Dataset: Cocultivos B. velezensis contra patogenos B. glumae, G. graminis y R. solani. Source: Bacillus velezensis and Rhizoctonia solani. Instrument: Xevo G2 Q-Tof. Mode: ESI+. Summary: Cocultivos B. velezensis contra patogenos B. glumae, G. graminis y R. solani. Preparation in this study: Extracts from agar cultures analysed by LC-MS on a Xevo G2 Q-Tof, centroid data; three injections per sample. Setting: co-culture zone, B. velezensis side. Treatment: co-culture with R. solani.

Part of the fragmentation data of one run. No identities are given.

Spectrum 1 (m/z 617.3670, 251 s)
{"mz_values": [103.0626,108.0933,217.1038,218.1200,244.1051,244.1174,286.1792,288.1556,288.1648,288.1786,324.1875,328.2581,330.1722,352.2487,367.1764,380.2290,381.2293,382.3521,399.2411,440.3757,480.7592,503.3087,525.3087,525.3263,529.3856,531.3121,599.3535,600.4172],
 "intensity_values": [0.07,0.21,0.16,0.29,0.11,0.06,0.07,0.11,0.15,0.13,0.08,0.08,0.10,0.06,0.10,1.00,0.39,0.13,0.06,0.07,0.06,0.09,0.17,0.07,0.09,0.06,0.08,0.08]}

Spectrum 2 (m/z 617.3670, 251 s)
{"mz_values": [116.0536,149.0297,172.0772,173.0641,197.0546,200.0941,217.1139,218.1117,218.1221,218.1348,228.9010,273.1750,288.1624,344.1917,378.2373,380.2247,381.2341,411.2460,422.2393,422.2689,439.2244,440.1561,516.8032,520.3559,525.3054,525.7985,528.7268,584.3890],
 "intensity_values": [0.05,0.05,0.11,0.05,0.08,0.05,0.10,0.06,0.14,0.05,0.05,0.10,0.23,0.05,0.11,1.00,0.10,0.05,0.05,0.05,0.05,0.08,0.06,0.09,0.30,0.17,0.05,0.05]}

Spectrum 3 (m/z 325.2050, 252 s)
{"mz_values": [88.0250,116.0586,156.0995,171.1212,178.0723,192.8731,205.8990,207.8850,209.8806,210.8788,220.2282,227.8913,228.8919,236.8165,240.2370,243.8935,245.9049],
 "intensity_values": [0.25,0.06,0.04,0.03,0.04,0.03,0.03,0.05,1.00,0.03,0.03,0.46,0.09,0.02,0.03,0.02,0.08]}

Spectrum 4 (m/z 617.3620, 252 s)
{"mz_values": [130.0634,158.0682,208.1031,211.1580,218.1318,258.1164,260.0874,266.1590,270.1059,281.1388,288.1624,347.1855,358.3147,359.1806,377.2350,378.2519,380.2279,380.4100,382.2370,448.6641,458.0740,472.2549,482.3167,525.2870,525.3017,526.3191,546.7265,617.3675],
 "intensity_values": [0.14,0.11,0.14,0.05,0.14,0.12,0.05,0.05,0.08,0.07,0.42,0.13,0.25,0.07,0.09,0.05,1.00,0.22,0.05,0.08,0.07,0.10,0.07,0.09,0.06,0.16,0.07,0.18]}

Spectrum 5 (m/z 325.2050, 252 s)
{"mz_values": [86.0642,88.0255,116.0551,117.0572,148.0287,153.8853,184.9152,207.8812,209.8770,210.8748,210.9549,212.9627,225.8905,226.1559,227.8915,245.9096],
 "intensity_values": [0.03,0.42,0.19,0.02,0.04,0.02,0.03,0.07,1.00,0.09,0.04,0.02,0.03,0.02,0.44,0.07]}

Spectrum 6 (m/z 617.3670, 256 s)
{"mz_values": [89.0646,121.0289,132.0924,218.1224,219.1225,258.1176,271.1902,281.0661,288.1595,289.1648,301.1709,346.2371,352.2036,378.2451,380.2274,381.2189,383.2180,391.2286,493.3455,503.2830,515.3170,525.2603,525.3098,526.3065,528.7289,572.4550,599.4562,617.3680],
 "intensity_values": [0.05,0.05,0.05,0.13,0.06,0.06,0.07,0.07,0.33,0.11,0.06,0.26,0.06,0.07,1.00,0.11,0.07,0.08,0.06,0.11,0.06,0.09,0.09,0.10,0.12,0.08,0.06,0.39]}

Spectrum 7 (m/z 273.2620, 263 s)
{"mz_values": [57.0750,71.0889,87.0568,89.9430,96.0790,97.0892,121.0666,129.0760,132.9063,132.9246,148.9244,149.9261,150.9196,166.9307,168.9338,169.0671,179.0838,184.9315,194.9489,209.0998,212.2446,213.2429,220.7631,225.0907,230.2550,231.2573,248.1367,255.2486],
 "intensity_values": [0.06,0.05,0.10,0.04,0.04,0.05,0.06,0.09,0.05,0.04,0.07,0.05,0.05,0.05,0.08,0.04,0.04,0.29,0.06,0.08,0.46,0.12,0.06,0.08,1.00,0.25,0.05,0.36]}

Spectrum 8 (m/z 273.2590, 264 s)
{"mz_values": [58.0801,85.0474,85.1034,118.0672,139.1345,145.1154,151.9741,167.9370,175.9308,178.0763,182.9501,191.8753,210.9366,212.2386,213.2475,224.0988,230.2503,231.2574,231.2723,233.1853,255.2483,256.2506],
 "intensity_values": [0.04,0.04,0.12,0.03,0.03,0.03,0.03,0.07,0.04,0.03,0.03,0.03,0.04,0.19,0.04,0.03,1.00,0.04,0.04,0.05,0.15,0.04]}

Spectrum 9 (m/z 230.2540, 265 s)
{"mz_values": [95.0555,96.0545,105.0368,106.0421,108.0222,123.0512,124.0588,124.0918,129.0725,131.0915,136.0166,139.0570,140.0646,147.0695,151.0414,151.8555,152.0457,153.0712,157.1030,203.0769,204.0837,216.0990],
 "intensity_values": [0.02,0.05,0.07,0.04,0.06,0.02,0.03,0.04,0.02,0.02,0.05,0.05,0.02,0.03,1.00,0.02,0.14,0.04,0.03,0.02,0.05,0.03]}

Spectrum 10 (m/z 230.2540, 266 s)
{"mz_values": [65.0416,77.0411,78.0481,80.0591,95.0527,105.0380,106.0382,108.0240,123.0468,137.0196,151.0438,152.0448,152.8073,153.0504,160.0445,168.0664],
 "intensity_values": [0.05,0.23,0.03,0.02,0.43,0.14,0.05,0.19,0.14,0.02,1.00,0.16,0.03,0.03,0.03,0.07]}

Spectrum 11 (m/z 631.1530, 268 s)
{"mz_values": [120.0230,121.0414,123.1162,135.0424,149.0274,149.0364,150.0458,163.0413,167.1847,193.0509,207.0713,208.0767,224.0735,237.0829,238.0820,259.1220,327.2275,331.7734,342.0836,349.0952,352.0496,387.0956,399.1089,399.1325,423.8029,429.0953,429.1301,499.8264],
 "intensity_values": [0.03,0.04,0.04,0.04,0.17,0.04,0.06,0.58,0.04,0.30,1.00,0.09,0.06,0.26,0.10,0.03,0.05,0.03,0.03,0.04,0.04,0.04,0.10,0.04,0.03,0.06,0.20,0.04]}

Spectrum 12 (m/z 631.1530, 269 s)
{"mz_values": [62.9687,103.0193,117.0787,119.0110,132.0397,135.0481,149.0251,153.0546,163.0436,164.0394,193.0535,194.0540,207.0709,208.0772,237.0838,241.1850,258.1178,316.1030,343.0648,355.0886,382.2296,385.1037,387.0888,399.1023,399.1291,429.1341,594.7162,594.8104],
 "intensity_values": [0.03,0.02,0.03,0.17,0.04,0.03,0.28,0.03,0.42,0.03,0.19,0.09,1.00,0.26,0.41,0.03,0.07,0.03,0.05,0.03,0.03,0.06,0.03,0.07,0.07,0.08,0.03,0.05]}

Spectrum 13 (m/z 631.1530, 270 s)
{"mz_values": [94.0431,121.0379,123.9575,135.0492,149.0237,150.0296,153.0557,155.1144,163.0454,165.1661,169.0954,193.0543,193.1267,194.0608,207.0721,208.0800,237.0783,237.0994,238.0748,284.1862,322.2005,342.0831,385.0953,399.1261,400.1236,429.1133,525.0144,594.7463],
 "intensity_values": [0.05,0.09,0.05,0.06,0.27,0.05,0.06,0.05,0.30,0.05,0.07,0.67,0.07,0.11,1.00,0.21,0.42,0.06,0.05,0.06,0.05,0.05,0.11,0.09,0.05,0.13,0.06,0.05]}

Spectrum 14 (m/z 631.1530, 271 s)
{"mz_values": [97.9924,103.0167,117.0771,120.0919,135.0498,149.0276,153.0554,163.0415,164.0444,193.0576,194.0508,195.0594,207.0707,208.0652,237.0790,237.1496,238.0790,321.2639,342.0727,385.1085,393.1543,399.1044,399.1322,429.1301,429.9137,430.1203,576.7258,595.7634],
 "intensity_values": [0.04,0.07,0.05,0.05,0.05,0.15,0.04,0.34,0.06,0.15,0.05,0.07,1.00,0.15,0.20,0.06,0.04,0.06,0.04,0.24,0.18,0.06,0.10,0.13,0.20,0.07,0.04,0.05]}

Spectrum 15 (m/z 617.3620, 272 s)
{"mz_values": [190.0243,203.0877,218.1244,245.1086,285.9684,286.1826,288.1651,289.1584,294.1567,300.8563,302.1448,304.1942,306.2030,331.1878,366.1689,380.2273,381.2230,381.2405,381.3529,391.2213,393.0998,394.2472,407.1041,496.7333,525.2999,525.4925,540.7285,546.3088],
 "intensity_values": [0.09,0.07,0.21,0.09,0.12,0.06,0.58,0.18,0.08,0.13,0.14,0.21,0.07,0.19,0.09,1.00,0.24,0.06,0.07,0.06,0.06,0.06,0.20,0.06,0.36,0.08,0.06,0.10]}

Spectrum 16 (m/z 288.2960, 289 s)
{"mz_values": [70.0643,88.0802,105.0632,106.0951,121.0720,131.0905,145.0935,146.0589,159.0904,175.0625,175.0850,189.1306,190.1357,191.1103,192.1121,203.1101,204.1131,217.1295,218.1388,219.1402,219.1512,219.1701,233.1614,234.1605,237.0734,249.0380,249.1943,250.1913],
 "intensity_values": [0.06,0.09,0.07,0.07,0.06,0.11,0.19,0.07,0.10,0.09,0.06,0.06,0.07,0.07,0.09,0.35,0.10,0.12,0.06,0.08,0.08,0.12,1.00,0.11,0.06,0.13,0.91,0.29]}

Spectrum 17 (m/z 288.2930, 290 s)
{"mz_values": [70.0684,78.0503,88.0779,128.0643,143.0829,145.0657,168.0942,173.1016,175.0771,176.0864,177.0964,189.1401,191.1065,203.1120,204.1165,217.1264,217.1613,218.1285,218.1651,219.1417,227.8895,233.1586,234.1673,249.1928,250.1939],
 "intensity_values": [0.03,0.03,0.06,0.03,0.02,0.02,0.04,0.02,0.07,0.03,0.06,0.04,0.12,0.40,0.04,0.17,0.08,0.02,0.02,0.22,0.03,0.80,0.05,1.00,0.11]}

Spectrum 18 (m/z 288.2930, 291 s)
{"mz_values": [91.0581,147.0863,175.0820,191.1130,203.1119,217.1272,217.1605,218.1376,219.1427,233.1596,234.1585,249.1916,250.1953],
 "intensity_values": [0.03,0.02,0.04,0.05,0.18,0.08,0.07,0.02,0.11,0.62,0.06,1.00,0.08]}

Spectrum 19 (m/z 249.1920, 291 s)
{"mz_values": [105.0761,106.0797,117.0684,119.0584,121.0679,132.9085,133.0677,135.0486,135.0888,145.0730,148.0290,149.9134,150.9115,150.9230,151.9055,167.9198,173.1043,175.0799,177.0967,177.1096,191.1137,192.1104,203.1131,204.1132,217.1265,219.1396,233.1597,249.1913],
 "intensity_values": [0.07,0.12,0.06,0.11,0.06,0.23,0.06,0.11,0.10,0.06,0.06,0.28,0.07,0.09,0.06,0.06,0.17,0.50,0.13,0.06,0.29,0.10,0.74,0.26,0.13,0.15,1.00,0.25]}

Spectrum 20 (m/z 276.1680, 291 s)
{"mz_values": [117.0739,132.9079,133.9160,144.0865,145.0689,146.0665,146.0990,148.0744,149.9128,159.0845,160.0803,160.1137,162.0996,167.9186,172.0785,173.0837,186.0953,187.0912,187.1044,188.1094,202.1299,203.1367,220.1019,246.1191,260.1336,261.1394,262.1425,276.1640],
 "intensity_values": [0.03,0.04,0.06,0.05,0.09,0.18,0.03,0.03,0.05,0.03,0.09,0.04,0.04,0.05,0.05,0.08,0.44,0.04,0.17,0.04,0.15,0.19,0.05,0.13,1.00,0.31,0.03,0.35]}

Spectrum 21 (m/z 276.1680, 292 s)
{"mz_values": [117.0758,128.0676,132.9076,133.9140,144.0897,145.0708,145.0937,146.0677,146.1019,147.0825,150.9158,159.1077,160.1168,172.0798,173.0923,186.0957,187.1037,188.1114,200.1129,201.1232,202.1292,203.1349,220.0988,246.1198,260.1338,261.1371,262.1365,276.1658],
 "intensity_values": [0.04,0.03,0.02,0.05,0.04,0.03,0.03,0.10,0.06,0.03,0.04,0.03,0.03,0.09,0.02,0.31,0.11,0.07,0.04,0.04,0.15,0.19,0.10,0.13,1.00,0.25,0.07,0.21]}

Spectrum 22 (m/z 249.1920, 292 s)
{"mz_values": [105.0729,115.0609,119.0860,129.0727,131.0518,133.0648,133.0734,145.0668,145.1171,147.0435,149.9108,175.0809,175.1189,176.0805,177.0949,187.1088,191.1098,192.1185,203.1101,204.1146,205.1563,217.1303,218.1344,219.1422,233.1594,234.1417,234.1628,249.1889],
 "intensity_values": [0.06,0.10,0.05,0.06,0.05,0.06,0.05,0.07,0.06,0.07,0.19,0.38,0.05,0.20,0.09,0.06,0.20,0.07,0.70,0.19,0.05,0.27,0.07,0.27,1.00,0.14,0.11,0.24]}

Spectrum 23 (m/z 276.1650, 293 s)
{"mz_values": [117.0753,119.0877,132.9074,133.9176,134.9128,144.0878,145.0675,145.0921,146.0646,146.1007,147.0662,147.0842,149.9124,150.9161,160.0800,172.0775,174.0965,186.0967,187.1041,188.1087,202.1285,203.1334,220.1030,246.1202,247.1186,260.1331,261.1388,276.1643],
 "intensity_values": [0.02,0.02,0.05,0.05,0.03,0.03,0.04,0.03,0.12,0.04,0.03,0.02,0.06,0.03,0.03,0.09,0.03,0.37,0.18,0.04,0.18,0.15,0.06,0.15,0.04,1.00,0.35,0.24]}

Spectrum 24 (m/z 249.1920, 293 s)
{"mz_values": [117.0720,121.0707,130.0848,132.9110,133.0727,133.1044,133.9066,147.0441,147.0918,149.9086,150.9209,159.0870,175.0804,175.1172,177.0900,187.1219,191.1109,202.1049,203.1118,204.1032,204.1209,217.1272,218.1293,219.1463,220.1510,233.1584,234.1592,249.1927],
 "intensity_values": [0.09,0.05,0.04,0.06,0.04,0.04,0.09,0.04,0.03,0.04,0.05,0.07,0.24,0.11,0.04,0.08,0.15,0.04,0.62,0.10,0.05,0.20,0.12,0.15,0.07,1.00,0.10,0.38]}

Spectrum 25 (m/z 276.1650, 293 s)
{"mz_values": [117.0656,132.9074,133.9154,144.0840,145.0688,145.0890,146.0638,146.1006,147.0705,149.9093,160.0786,160.1136,161.0871,167.9210,172.0813,173.0874,186.0949,187.1034,188.1149,202.1283,203.1355,219.0995,220.1004,246.1186,247.1242,260.1343,261.1416,276.1644],
 "intensity_values": [0.03,0.04,0.06,0.04,0.02,0.04,0.07,0.05,0.03,0.04,0.02,0.04,0.04,0.03,0.10,0.03,0.36,0.17,0.02,0.23,0.15,0.02,0.11,0.09,0.02,1.00,0.27,0.26]}

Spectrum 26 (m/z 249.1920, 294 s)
{"mz_values": [119.0519,121.0685,132.9067,133.0659,135.0825,147.0501,147.0864,149.9080,150.9263,151.9162,153.0856,159.0435,161.0641,167.9170,175.0813,175.1498,176.0922,187.0790,190.9453,191.1112,203.1084,204.1166,217.1274,218.1276,219.1410,233.1590,234.1591,235.1646],
 "intensity_values": [0.04,0.06,0.08,0.08,0.04,0.06,0.16,0.24,0.05,0.06,0.05,0.05,0.09,0.20,0.38,0.04,0.05,0.10,0.05,0.24,0.78,0.11,0.24,0.11,0.60,1.00,0.24,0.06]}

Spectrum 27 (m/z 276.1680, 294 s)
{"mz_values": [117.0752,119.0580,129.0721,132.9079,133.9146,144.0788,145.0918,146.0633,146.0970,149.9086,152.9087,160.0761,167.9212,172.0795,173.0860,174.0936,186.0959,187.0993,188.1089,201.0490,202.1275,203.1360,220.1049,246.1167,260.1348,261.1397,262.1465,276.1668],
 "intensity_values": [0.03,0.02,0.02,0.05,0.05,0.02,0.03,0.07,0.04,0.07,0.02,0.02,0.02,0.05,0.04,0.03,0.38,0.09,0.04,0.02,0.21,0.17,0.04,0.13,1.00,0.26,0.04,0.18]}

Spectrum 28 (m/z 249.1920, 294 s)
{"mz_values": [77.0418,79.0523,105.0708,129.0672,131.0515,132.8991,132.9098,133.0721,145.1052,147.0826,149.9149,150.9170,169.9210,175.0803,175.1260,176.0879,189.1002,189.1231,191.1109,192.1151,203.1097,204.1079,217.1264,219.1431,220.1500,233.1583,234.1646,249.1893],
 "intensity_values": [0.08,0.10,0.10,0.11,0.07,0.10,0.11,0.07,0.07,0.15,0.17,0.32,0.07,0.43,0.09,0.08,0.09,0.07,0.45,0.08,0.92,0.25,0.32,0.15,0.13,1.00,0.08,0.57]}

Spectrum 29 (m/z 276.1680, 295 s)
{"mz_values": [129.0666,132.9102,133.9149,144.0821,145.0851,146.0635,146.0978,149.9162,150.9197,151.9272,160.0838,160.1198,161.0889,172.0813,186.0949,187.1022,188.1109,200.1154,201.0486,201.1188,202.1266,203.1375,220.1040,246.1210,260.1345,261.1423,262.1413,276.1660],
 "intensity_values": [0.04,0.10,0.11,0.03,0.03,0.12,0.06,0.05,0.07,0.03,0.05,0.03,0.03,0.13,0.38,0.13,0.11,0.04,0.04,0.03,0.22,0.11,0.03,0.10,1.00,0.35,0.05,0.31]}

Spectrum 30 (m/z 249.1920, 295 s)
{"mz_values": [105.0731,121.0644,131.0892,132.9093,135.0847,145.0667,149.0637,149.9101,150.9185,158.9331,161.0606,167.9192,167.9367,168.9231,175.0796,175.1127,177.0962,191.1108,192.1167,201.1231,203.1100,204.0945,204.1152,217.1264,220.1471,233.1593,234.1620,249.1917],
 "intensity_values": [0.08,0.15,0.16,0.17,0.06,0.09,0.10,0.43,0.11,0.07,0.09,0.16,0.07,0.09,0.20,0.10,0.08,0.25,0.19,0.09,1.00,0.32,0.08,0.24,0.17,0.76,0.08,0.40]}

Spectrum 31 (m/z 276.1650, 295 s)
{"mz_values": [109.1040,131.0541,132.9072,133.9120,135.9182,146.0670,146.0969,147.0725,149.9117,150.9178,151.9328,160.0795,167.9170,172.0799,186.0954,187.0895,187.1030,195.9250,202.1297,203.1336,216.1443,220.1028,246.1193,260.1362,261.1325,261.1505,272.8955,276.1656],
 "intensity_values": [0.03,0.04,0.12,0.19,0.05,0.04,0.04,0.05,0.17,0.12,0.04,0.11,0.03,0.11,0.50,0.09,0.20,0.03,0.22,0.11,0.06,0.07,0.11,1.00,0.12,0.07,0.03,0.31]}

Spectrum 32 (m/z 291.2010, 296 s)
{"mz_values": [115.0570,129.0728,133.0704,175.0801,177.0946,178.0992,187.0791,191.1149,203.1116,217.1282,217.1700,218.1263,219.1420,220.1469,233.1587,234.1519,234.1620,234.1722,249.1918,250.1949],
 "intensity_values": [0.02,0.03,0.03,0.04,0.04,0.02,0.02,0.07,0.28,0.15,0.03,0.02,0.08,0.03,0.68,0.03,0.02,0.06,1.00,0.16]}

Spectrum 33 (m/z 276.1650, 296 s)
{"mz_values": [91.0571,115.0613,119.0897,126.9521,129.0800,131.0692,132.9120,132.9567,133.9132,146.0627,149.0392,149.9137,150.9202,151.9236,160.0801,167.9192,168.9249,169.9240,172.0793,186.0961,187.1036,188.1079,202.1281,203.1360,220.1018,246.1185,260.1341,261.1354],
 "intensity_values": [0.06,0.07,0.08,0.07,0.08,0.11,0.14,0.15,0.39,0.06,0.06,0.49,0.16,0.11,0.17,0.19,0.09,0.09,0.27,0.41,0.14,0.14,0.31,0.37,0.07,0.28,1.00,0.27]}

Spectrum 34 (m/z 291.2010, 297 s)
{"mz_values": [105.0773,128.0601,131.0891,133.0694,141.0659,145.0761,148.0906,152.1210,159.0782,181.9642,183.1209,187.0802,191.1138,201.1275,202.1054,203.1115,217.1193,217.1666,218.1618,219.1411,220.1472,232.2254,233.1608,234.1557,234.1689,249.1908,250.1983,261.0847],
 "intensity_values": [0.03,0.06,0.03,0.03,0.03,0.07,0.03,0.03,0.12,0.04,0.07,0.03,0.07,0.03,0.07,0.52,0.10,0.06,0.06,0.14,0.08,0.04,0.60,0.03,0.14,1.00,0.19,0.03]}

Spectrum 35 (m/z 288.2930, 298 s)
{"mz_values": [71.0716,72.0471,79.0564,88.0789,96.9645,102.0893,106.0888,116.0641,139.9574,148.0310,162.0544,173.0753,173.0961,175.0831,175.1103,183.1064,187.0664,191.1100,192.1856,201.1254,202.9347,203.1112,218.0796,230.2519,233.1606,249.1895,250.2019,288.2900],
 "intensity_values": [0.07,0.05,0.05,0.09,0.07,0.05,0.05,0.06,0.05,0.05,0.05,0.07,0.05,0.05,0.06,0.08,0.16,0.14,0.07,0.06,0.05,0.27,0.06,0.09,1.00,0.68,0.11,0.15]}

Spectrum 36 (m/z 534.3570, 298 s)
{"mz_values": [91.0581,137.0726,139.0717,147.0616,152.1139,156.1006,195.0440,266.1091,290.1213,299.2646,308.1334,351.1316,360.1231,362.1800,363.2438,392.2808,393.2884,421.2776,456.8178,458.7826,465.2686,474.8099,476.8246,482.2985],
 "intensity_values": [0.35,0.87,0.21,0.30,0.21,0.38,0.25,0.21,0.70,0.30,0.32,0.25,0.33,0.22,0.24,0.30,0.22,0.40,0.20,1.00,0.23,0.23,0.78,0.74]}

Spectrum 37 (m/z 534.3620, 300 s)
{"mz_values": [67.0596,109.0328,129.0694,136.0616,136.1499,137.0698,137.0839,148.0614,152.1158,167.0898,218.0873,219.0559,248.1045,266.9696,304.2786,308.1261,392.2838,398.2514,420.2761,421.2813,437.2918,438.8267,456.7946,474.8235,492.8203,505.5953,534.3572],
 "intensity_values": [0.03,0.03,0.03,0.08,0.04,0.40,0.10,0.03,0.04,0.03,0.03,0.04,0.03,0.03,0.03,0.03,0.11,0.03,0.14,0.03,0.05,0.04,0.14,0.03,0.04,0.04,1.00]}

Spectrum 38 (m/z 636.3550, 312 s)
{"mz_values": [156.9635,184.1063,189.1621,199.0987,210.1591,241.0750,265.2504,338.2305,367.8326,391.2124,392.2957,400.9709,416.3589,427.7545,441.2480,447.1153,449.2469,518.0962,523.2685,595.3256,611.3271,617.4728,636.3497],
 "intensity_values": [0.21,0.06,0.09,0.06,0.07,0.07,0.07,0.06,0.06,0.13,0.08,0.06,0.07,0.09,0.08,0.06,0.09,0.14,0.06,0.06,0.06,0.09,1.00]}

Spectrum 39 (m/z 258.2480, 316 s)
{"mz_values": [57.0748,71.0878,72.0479,74.0635,77.0412,85.1077,86.0669,90.0567,101.0189,118.9205,138.9610,154.0715,166.9556,185.1404,206.0465,212.2454,213.2526,214.2546,216.9473,230.2538,231.2606,232.2500,240.2390,241.2382],
 "intensity_values": [0.06,0.31,0.65,0.11,0.13,0.10,0.17,0.05,0.08,0.23,0.05,0.08,0.05,0.06,0.05,0.21,0.16,0.05,0.05,1.00,0.05,0.05,0.29,0.05]}

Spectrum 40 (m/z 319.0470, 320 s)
{"mz_values": [59.9935,77.0430,88.0255,89.0254,90.0207,90.1232,95.0914,116.0580,117.0613,117.0730,118.0584,119.0835,127.0569,128.0686,129.0684,145.0766,145.9561,148.0369,167.9107,167.9250,180.0931,181.1116,187.0398,203.1005,240.8880,276.8923,295.2354,305.1287],
 "intensity_values": [0.22,0.04,1.00,0.11,0.09,0.07,0.05,0.38,0.04,0.06,0.06,0.04,0.28,0.04,0.05,0.06,0.06,0.04,0.04,0.04,0.05,0.03,0.03,0.04,0.04,0.04,0.06,0.05]}

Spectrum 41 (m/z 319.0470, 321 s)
{"mz_values": [59.9940,72.0863,88.0252,105.0751,116.0565,118.0651,126.0459,127.0565,128.0621,132.9159,145.0691,167.9211,168.9295,208.9465],
 "intensity_values": [0.03,0.02,0.47,0.02,0.06,0.02,0.04,1.00,0.11,0.03,0.08,0.04,0.02,0.04]}

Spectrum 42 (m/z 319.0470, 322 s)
{"mz_values": [88.0281,88.0808,116.0550,116.0641,127.0579,128.0653,130.1535,145.0668,259.8946],
 "intensity_values": [0.12,0.03,0.04,0.03,1.00,0.10,0.02,0.05,0.03]}

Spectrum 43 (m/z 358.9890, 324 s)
{"mz_values": [116.0563,117.0528,117.0669,117.0777,117.9663,118.0513,127.0577,128.0629,143.0507,148.0294,177.9792,211.9611],
 "intensity_values": [1.00,0.02,0.03,0.04,0.02,0.03,0.64,0.14,0.02,0.06,0.02,0.06]}

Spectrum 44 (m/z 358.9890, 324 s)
{"mz_values": [59.9931,88.0248,89.0274,116.0564,117.0591,118.0529,127.0575,145.0684],
 "intensity_values": [0.05,0.67,0.02,1.00,0.04,0.03,0.14,0.03]}

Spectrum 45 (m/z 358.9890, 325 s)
{"mz_values": [59.9942,88.0250,116.0562,118.0523,127.0594,128.0635],
 "intensity_values": [0.04,0.74,1.00,0.03,0.18,0.03]}

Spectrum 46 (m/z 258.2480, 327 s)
{"mz_values": [62.0637,71.0943,72.0475,72.0921,115.0629,118.9255,122.9547,136.9271,161.1267,173.0883,178.0776,198.9344,204.1094,212.2444,213.2552,228.1597,230.2383,230.2520,230.9713,231.2653,240.2393,241.2459],
 "intensity_values": [0.10,0.16,1.00,0.06,0.06,0.14,0.05,0.09,0.05,0.05,0.06,0.06,0.05,0.31,0.05,0.05,0.07,0.13,0.07,0.05,0.16,0.05]}

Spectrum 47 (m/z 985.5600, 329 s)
{"mz_values": [639.3647,985.5649],
 "intensity_values": [0.01,1.00]}

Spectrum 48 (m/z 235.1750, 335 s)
{"mz_values": [104.9694,107.0524,120.0937,122.9555,132.9062,146.1101,147.0799,152.9076,158.0683,163.0739,179.1089,179.1732,195.1387],
 "intensity_values": [0.29,0.24,0.27,0.42,0.60,0.27,0.23,0.53,0.20,0.42,1.00,0.25,0.25]}

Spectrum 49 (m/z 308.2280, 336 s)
{"mz_values": [82.0777,84.0729,86.0618,87.0479,91.0586,115.0384,120.9626,133.1046,137.0648,138.9771,145.1073,149.9162,166.0594,188.0929,198.9520,207.8877,209.8781,210.8325,210.8816,211.8729,227.8919,228.8931,240.8925,241.2424,245.8975,248.9071,250.9032,250.9769],
 "intensity_values": [0.04,0.04,0.09,0.02,0.04,0.03,0.02,0.05,0.02,0.02,0.02,0.03,0.02,0.02,0.02,0.02,1.00,0.11,0.23,0.06,0.40,0.11,0.03,0.04,0.03,0.02,0.04,0.03]}

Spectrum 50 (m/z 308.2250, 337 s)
{"mz_values": [120.9651,125.0624,136.0456,145.1139,146.1028,147.0475,192.0952,192.8766,196.8347,204.0878,207.8707,209.8804,210.8855,211.8764,222.1360,225.8975,227.8856,227.9274,227.9601,228.8888,240.2416,245.8973,250.9101,250.9603,268.9153],
 "intensity_values": [0.07,0.03,0.03,0.02,0.02,0.04,0.02,0.04,0.03,0.04,0.09,1.00,0.14,0.04,0.02,0.02,0.24,0.03,0.03,0.05,0.03,0.06,0.04,0.02,0.05]}

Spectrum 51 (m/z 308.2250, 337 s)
{"mz_values": [69.0720,72.0478,85.0295,86.0637,91.0602,105.0717,105.9557,119.0974,120.9614,137.0616,137.1000,138.8790,165.0493,195.1150,197.1297,198.9335,200.9322,209.1048,209.8782,210.8826,211.8753,213.1024,213.1647,225.9010,227.8939,245.8985,250.9046,268.9150],
 "intensity_values": [0.03,0.03,0.03,0.08,0.05,0.05,0.03,0.03,0.03,0.04,0.03,0.03,0.06,0.03,0.03,0.04,0.03,0.03,1.00,0.30,0.06,0.03,0.03,0.05,0.39,0.03,0.11,0.05]}
